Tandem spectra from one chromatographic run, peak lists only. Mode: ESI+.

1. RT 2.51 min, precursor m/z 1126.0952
mz_values = [205.098,188.068,922.018,146.063,206.100,904.682,207.071,189.116,227.082,846.046,170.056,944.004,323.107,243.053,919.240,1001.770,207.106,934.922,938.317,1037.647,98.071,311.061,205.043,999.821,1018.240,265.028,665.922,249.069];
intensity_values = [10000,4966,2356,1967,1831,1220,1204,1000,983,916,864,864,847,831,831,831,814,763,746,746,712,712,661,661,644,610,610,576];

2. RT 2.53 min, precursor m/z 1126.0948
mz_values = [205.096,188.070,206.102,921.998,146.059,923.045,922.058,565.229,385.071,727.524,93.860,243.044,205.037,268.037,865.130,692.975,207.104,474.199,817.741,651.504,923.005,945.036,571.613,894.445,768.575,778.876,1034.135,632.061];
intensity_values = [10000,6470,2275,2037,1647,1392,1359,1324,1307,1188,1036,1019,1002,984,984,951,900,900,883,849,849,849,832,798,747,747,747,696];

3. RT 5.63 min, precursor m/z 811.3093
mz_values = [425.137,426.140,428.144,427.138,146.992,409.159,159.119,577.139,184.070,508.457,435.948,425.978,583.268,424.334,267.184,352.933,263.235,423.193,431.169,270.156,355.691,623.394,363.237,416.156,387.302,426.190,465.118,535.009];
intensity_values = [10000,3052,1500,1031,928,847,673,673,643,623,612,602,592,582,561,561,520,520,500,490,490,490,480,480,469,469,469,469];

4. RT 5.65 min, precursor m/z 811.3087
mz_values = [425.136,426.139,427.134,409.163,528.330,622.189,104.110,105.066,161.109,217.075,559.012,699.225,410.167,428.141,512.954,751.051,153.059,426.208,121.103,387.211,683.020,425.797,650.357,365.099,625.903,633.165,160.119,453.195];
intensity_values = [10000,1434,1166,434,378,316,311,307,297,293,293,288,278,269,269,269,260,260,255,255,255,250,250,245,245,241,231,231];

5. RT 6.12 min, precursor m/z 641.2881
mz_values = [367.148,300.112,434.189,434.687,233.072,367.652,368.148,119.082,376.151,437.194,301.116,302.107,230.140,435.185,277.183,242.083,435.694,224.129,391.111,432.526,157.119,397.805,453.665,278.091,368.659,175.138,369.150,166.036];
intensity_values = [10000,8257,5415,4497,4353,4121,2739,2261,1874,1757,1564,1344,1227,1227,1008,982,969,930,917,917,865,827,827,788,775,750,750,723];

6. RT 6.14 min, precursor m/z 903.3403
mz_values = [489.135,491.136,490.140,438.197,437.193,509.136,184.076,492.129,488.565,491.287,493.358,489.227,347.787,775.268,444.259,484.890,371.148,477.382,868.400,632.195,643.083,740.119,771.111,796.421,488.291,623.032,454.182,473.180];
intensity_values = [10000,4656,2820,1582,1250,1084,931,880,816,816,804,740,714,688,663,651,638,638,638,625,625,625,625,625,612,599,587,587];

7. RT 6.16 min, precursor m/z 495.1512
mz_values = [437.194,438.193,207.045,227.237,119.088,128.981,124.995,137.090,439.196,256.951,293.685,373.203,158.060,185.070,250.155,317.014,317.088,327.117,375.118,361.046,127.084,234.949,355.275,149.023,338.014,237.219,398.253,401.023];
intensity_values = [10000,5229,1543,1423,1343,1343,1283,1262,1262,1243,1202,1202,1162,1162,1162,1102,1042,1042,1042,1022,1002,1002,1002,982,962,902,902,902];

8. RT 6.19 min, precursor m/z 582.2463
mz_values = [437.195,438.199,165.115,311.243,392.176,88.048,170.105,129.112,466.229,435.168,256.951,339.214,498.045,186.015,346.261,172.037,294.071,438.158,119.082,277.111,284.110,120.077,167.130,284.898,489.134,436.849,233.188,245.016];
intensity_values = [10000,3545,1232,966,966,915,839,826,826,788,750,712,712,686,686,673,661,661,648,648,648,635,635,635,635,623,610,610];

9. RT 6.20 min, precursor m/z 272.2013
mz_values = [172.074,159.067,272.202,184.076,160.072,270.185,185.080,214.117,173.079,96.934,145.051,117.051,183.839,130.028,200.102,130.064,226.260,227.085,177.040,150.893,179.086,91.050,182.112,211.107,149.009,186.091,270.225,183.063];
intensity_values = [10000,8525,8438,5752,2869,2316,1810,1641,1181,1166,1058,1043,997,981,951,936,936,936,920,905,905,859,844,828,813,813,813,798];

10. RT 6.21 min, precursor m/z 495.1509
mz_values = [437.195,438.200,184.073,440.213,227.121,405.899,427.345,149.094,358.896,341.076,358.113,437.253,168.040,303.108,86.890,181.102,245.056,317.071,143.001,439.213,277.011,217.058,220.935,371.052,423.185,437.652,259.062,277.074];
intensity_values = [10000,4722,2588,1599,1498,1472,1396,1320,1320,1294,1294,1294,1193,1193,1168,1168,1168,1142,1091,1091,1066,1015,990,990,990,939,837,837];

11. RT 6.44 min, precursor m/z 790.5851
mz_values = [184.072,117.090,233.173,175.135,185.075,788.617,582.274,455.059,786.586,74.071,459.083,676.303,168.032,378.135,465.019,483.455,509.233,523.416,526.422,685.297,133.083,262.081,303.001,356.790,421.236,451.204,478.281,293.205];
intensity_values = [10000,2422,1920,1765,1730,1539,1436,1229,1229,1177,1107,1090,1055,1038,1021,1003,986,986,986,986,969,969,952,934,917,917,917,883];

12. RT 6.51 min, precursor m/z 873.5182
mz_values = [595.331,596.339,335.155,597.340,189.091,764.732,173.139,542.317,105.104,238.983,548.710,832.259,282.858,836.466,200.102,313.270,689.667,603.552,687.964,741.081,660.566,689.637,317.150,688.626,163.149,301.183,311.239,569.380];
intensity_values = [10000,5337,1989,1561,1357,1283,1245,1227,1208,1190,1060,1041,1022,1003,985,985,985,967,967,967,948,948,911,911,892,892,892,892];

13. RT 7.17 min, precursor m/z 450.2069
mz_values = [119.083,107.083,135.083,319.187,107.006,280.301,229.078,108.085,140.064,177.093,105.068,120.086,132.001,124.010,403.196,115.089,294.347,124.046,184.081,339.217,305.184,94.969,281.306,138.899,296.099,401.167,133.086,409.270];
intensity_values = [10000,2861,2500,1947,1707,1659,1538,1490,1418,1394,1370,1322,1322,1274,1274,1226,1226,1154,1082,1058,1034,1010,1010,986,938,889,865,841];

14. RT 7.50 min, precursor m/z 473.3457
mz_values = [473.348,353.198,215.021,313.182,199.139,93.066,292.953,456.977,261.152,398.190,302.751,393.310,184.072,167.098,306.272,89.056,181.051,193.117,131.080,245.153,302.136,325.917,355.065,430.325,249.078,311.295,471.328,117.124];
intensity_values = [10000,1232,1214,1214,1105,1014,1014,1014,996,978,960,960,924,887,887,851,851,851,833,833,833,833,797,797,779,779,779,761];

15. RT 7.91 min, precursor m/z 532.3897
mz_values = [532.388,207.062,288.199,224.019,190.853,265.024,119.082,175.112,184.068,204.064,475.290,266.879,388.891,370.333,382.765,530.457,460.311,514.089,285.281,507.462,151.105,173.074,192.960,166.062,514.283,267.171,423.736,529.368];
intensity_values = [10000,1269,1151,1083,1049,981,964,947,896,863,863,846,846,829,829,829,812,795,778,778,761,744,744,727,727,711,694,694];

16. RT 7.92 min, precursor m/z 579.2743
mz_values = [579.275,119.084,562.269,576.403,136.086,211.063,473.355,234.106,103.038,224.093,369.323,439.416,184.016,151.012,263.125,519.281,561.254,303.191,172.050,226.052,407.161,168.104,491.205,523.311,577.721,179.109,301.114,446.844];
intensity_values = [10000,1981,1196,1161,903,880,821,774,762,750,750,727,715,680,680,668,668,657,645,645,645,633,621,621,621,610,610,610];

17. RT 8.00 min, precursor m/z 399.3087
mz_values = [399.308,130.059,114.064,173.098,203.020,184.074,131.082,384.334,253.202,325.200,396.847,163.015,149.130,195.145,198.178,274.187,332.253,250.249,296.161,216.955,321.205,197.130,213.058,270.954,239.087,257.120,322.217,295.193];
intensity_values = [10000,1422,809,751,751,740,682,682,671,671,671,659,648,648,636,613,543,520,520,509,474,462,462,462,451,451,451,416];

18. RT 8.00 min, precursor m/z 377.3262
mz_values = [182.085,157.112,198.041,224.123,86.091,81.052,184.108,265.167,311.296,128.061,143.082,143.961,190.104,157.010,195.117,164.926,171.114,232.074,95.083,89.058,242.041,203.108,236.011,195.095,253.126,197.099,170.077,295.190];
intensity_values = [10000,6050,5806,5244,5083,4678,4597,4597,4436,4355,4194,3953,3953,3872,3872,3792,3708,3708,3547,3467,3386,3306,3306,3145,3145,3064,2661,2258];

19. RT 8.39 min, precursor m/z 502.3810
mz_values = [502.378,184.074,196.884,227.124,139.120,108.037,162.044,333.893,385.359,283.263,388.061,197.015,129.093,172.139,358.158,250.800,141.044,418.987,433.184,199.085,227.199,305.178,342.307,97.059,317.209,441.331,327.268,249.162];
intensity_values = [10000,3277,3064,2808,2765,2722,2722,2595,2552,2468,2425,2382,2339,2339,2339,2297,2255,2212,2084,1958,1915,1872,1872,1830,1830,1787,1745,1702];

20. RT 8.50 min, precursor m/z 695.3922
mz_values = [695.391,184.074,198.147,463.306,309.156,240.099,293.201,262.178,691.467,503.306,185.126,319.269,350.268,515.293,189.162,324.181,567.338,314.284,377.235,548.472,244.068,294.135,311.299,335.144,371.167,377.119,597.395,688.924];
intensity_values = [10000,1829,1256,970,891,875,843,811,795,779,763,763,763,747,715,699,699,684,668,668,636,636,620,604,604,604,588,588];

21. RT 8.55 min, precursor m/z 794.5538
mz_values = [184.072,536.435,606.550,617.521,496.411,437.192,495.405,379.283,140.066,656.572,421.262,655.651,636.415,162.949,311.306,635.522,607.571,616.169,605.556,791.649,618.508,97.063,135.114,308.165,758.525,636.520,267.277,341.311];
intensity_values = [10000,3899,3857,3081,2222,2034,1970,1949,1929,1908,1844,1824,1782,1636,1614,1614,1593,1593,1572,1552,1510,1447,1405,1383,1383,1362,1321,1321];

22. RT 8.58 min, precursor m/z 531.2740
mz_values = [119.084,133.062,184.068,120.086,263.129,153.052,91.052,151.056,366.258,161.129,140.068,117.062,323.235,529.432,503.119,121.097,344.226,58.960,104.057,193.037,304.202,92.057,186.074,254.075,255.268,101.112,248.100,107.080];
intensity_values = [10000,4717,3220,2795,2571,2401,2288,2062,1921,1864,1836,1808,1724,1724,1694,1666,1638,1610,1582,1582,1554,1497,1497,1497,1497,1469,1469,1440];

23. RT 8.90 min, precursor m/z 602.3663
mz_values = [602.364,246.150,542.342,430.221,430.229,292.155,228.137,293.153,397.366,544.343,543.349,294.164,517.317,230.156,123.114,521.407,207.996,117.156,121.068,133.083,137.045,288.199,191.072,331.203,166.113,136.064,549.346,166.161];
intensity_values = [10000,4922,4561,3296,3228,3025,2822,2800,2664,2257,2145,2122,2122,2009,1829,1715,1693,1648,1625,1558,1558,1534,1512,1512,1489,1444,1444,1400];

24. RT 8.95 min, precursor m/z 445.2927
mz_values = [445.293,333.166,277.106,213.090,389.228,121.101,163.141,119.084,163.012,151.110,334.220,86.095,120.079,287.009,334.194,247.943,197.110,335.176,213.127,358.177,210.123,255.122,372.424,384.334,257.203,329.833,428.278,429.653];
intensity_values = [10000,2019,1217,1065,982,941,927,899,899,885,844,830,789,760,760,733,719,719,692,692,664,636,636,636,623,623,623,623];

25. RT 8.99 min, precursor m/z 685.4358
mz_values = [547.473,685.436,548.468,226.163,237.223,164.004,300.152,279.236,201.107,345.234,496.431,95.085,227.118,319.219,378.224,528.303,620.454,252.196,265.105,389.318,495.435,311.260,553.343,111.110,320.175,231.942,137.129,238.221];
intensity_values = [10000,3035,2117,1710,1499,1482,1447,1411,1376,1340,1252,1182,1182,1182,1164,1146,1146,1129,1129,1111,1111,1094,1076,1058,1058,1041,1005,1005];

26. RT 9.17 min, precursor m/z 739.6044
mz_values = [381.298,184.070,682.479,382.301,558.490,185.077,603.531,683.492,697.471,219.124,385.231,577.522,723.539,460.277,737.519,213.078,382.189,737.412,124.019,312.317,665.593,563.474,147.112,218.119,274.977,146.975,204.081,479.299];
intensity_values = [10000,4868,3447,2418,2059,1857,1576,1404,1263,1186,1154,1108,1046,983,983,967,967,967,952,952,952,920,905,905,873,858,858,858];

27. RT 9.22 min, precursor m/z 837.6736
mz_values = [184.072,185.077,833.685,186.075,449.343,283.028,652.605,655.626,341.298,782.565,834.536,48.051,114.931,432.943,835.676,133.095,325.999,578.380,184.934,834.602,649.611,718.531,657.591,264.956,166.110,778.592,782.607,104.105];
intensity_values = [10000,2661,817,808,742,675,665,646,637,637,637,627,618,618,618,608,608,608,589,580,551,551,532,523,513,513,513,504];

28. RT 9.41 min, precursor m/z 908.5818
mz_values = [575.506,576.501,305.981,162.078,283.017,577.513,851.664,853.668,837.697,306.983,356.069,653.351,284.992,629.508,142.887,284.003,260.157,132.065,313.270,553.297,809.585,908.590,579.131,631.650,184.072,207.094,429.089,495.390];
intensity_values = [10000,4009,3303,2688,2313,2026,1829,1785,1696,1630,1630,1630,1608,1608,1476,1476,1454,1410,1410,1388,1388,1366,1344,1322,1300,1300,1300,1300];

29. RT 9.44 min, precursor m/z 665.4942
mz_values = [665.494,495.266,551.328,663.477,663.396,353.234,607.389,109.100,521.457,77.033,181.091,135.130,548.407,383.134,421.439,115.106,151.071,311.304,309.325,168.035,439.210,239.145,261.026,496.268,264.261,267.093,522.514,149.135];
intensity_values = [10000,3147,2788,2554,1925,1853,1385,1331,1331,1295,1259,1223,1187,1169,1169,1151,1151,1133,1115,1097,1097,1061,1061,1061,1043,1043,1025,1007];

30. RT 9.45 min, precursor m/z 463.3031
mz_values = [463.301,351.178,141.053,233.167,183.057,353.209,157.053,118.086,361.306,132.975,125.000,278.130,434.152,373.334,184.070,277.095,122.974,153.053,155.006,98.978,368.098,386.894,398.313,285.190,296.133,404.426,188.198,196.923];
intensity_values = [10000,3384,1804,1218,1188,1068,1053,1038,992,947,917,887,887,872,857,827,797,797,782,767,752,752,752,722,722,707,677,677];

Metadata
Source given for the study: Homo sapiens
MS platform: maXis
Preparation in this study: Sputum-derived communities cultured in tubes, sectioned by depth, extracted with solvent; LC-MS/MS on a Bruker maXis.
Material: sputum culture section
Treatment: untreated
Title: 3D WinCF Tubes
